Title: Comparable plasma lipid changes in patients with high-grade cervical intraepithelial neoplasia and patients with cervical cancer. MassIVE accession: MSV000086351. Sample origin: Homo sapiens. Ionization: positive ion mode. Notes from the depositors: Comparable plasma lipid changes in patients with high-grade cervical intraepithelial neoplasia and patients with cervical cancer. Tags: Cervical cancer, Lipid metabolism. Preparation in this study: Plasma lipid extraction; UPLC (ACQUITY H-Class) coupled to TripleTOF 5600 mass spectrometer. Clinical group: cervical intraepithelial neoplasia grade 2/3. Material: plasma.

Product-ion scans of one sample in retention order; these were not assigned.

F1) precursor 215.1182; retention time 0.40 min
moz <- c(127.083, 127.111, 131.079, 131.088, 154.933, 173.085, 173.128)
intensity <- c(29, 29, 29, 29, 29, 29, 100)

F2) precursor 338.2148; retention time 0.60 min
moz <- c(59.064, 59.071, 101.058, 237.132, 280.090, 338.216)
intensity <- c(30, 17, 13, 9, 9, 100)

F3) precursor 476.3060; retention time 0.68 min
moz <- c(59.065, 133.083, 221.086, 295.085, 327.194, 459.266, 459.275, 459.281, 459.287, 476.301)
intensity <- c(5, 5, 10, 5, 5, 21, 21, 21, 21, 100)

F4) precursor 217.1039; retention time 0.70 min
moz <- c(55.057, 69.072, 98.974, 111.117, 129.128, 135.002, 158.011, 158.015, 217.100, 217.104)
intensity <- c(4, 4, 4, 9, 4, 4, 13, 13, 61, 100)

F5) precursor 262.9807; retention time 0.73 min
moz <- c(60.064, 104.988, 104.993, 104.998, 180.973, 262.980)
intensity <- c(3, 7, 13, 20, 7, 100)

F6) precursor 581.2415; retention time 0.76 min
moz <- c(255.123, 283.092, 295.098, 295.112, 417.046, 436.879, 447.187, 459.848, 463.008, 581.244)
intensity <- c(7, 7, 22, 22, 7, 7, 7, 7, 7, 100)

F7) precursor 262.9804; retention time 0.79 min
moz <- c(104.990, 104.993, 104.996, 262.982)
intensity <- c(24, 45, 14, 100)

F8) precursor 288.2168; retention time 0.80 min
moz <- c(59.064, 85.030, 229.137, 271.258, 271.263, 288.221)
intensity <- c(14, 14, 14, 50, 57, 100)

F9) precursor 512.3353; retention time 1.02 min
moz <- c(177.112, 213.057, 239.142, 297.152, 350.925, 397.160, 405.886, 411.260, 512.333, 512.342)
intensity <- c(8, 8, 8, 8, 8, 8, 8, 8, 100, 92)

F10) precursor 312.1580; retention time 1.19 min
moz <- c(179.136, 221.217, 227.061, 227.078, 245.222, 263.230, 263.246, 295.249, 295.275, 312.155)
intensity <- c(18, 18, 18, 18, 54, 28, 28, 28, 28, 100)

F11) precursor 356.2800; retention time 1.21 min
moz <- c(249.182, 253.146, 265.186, 297.206, 356.277, 356.285)
intensity <- c(11, 3, 3, 5, 100, 84)

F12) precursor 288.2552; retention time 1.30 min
moz <- c(57.073, 271.228, 271.254, 271.263, 271.272)
intensity <- c(11, 22, 45, 100, 55)
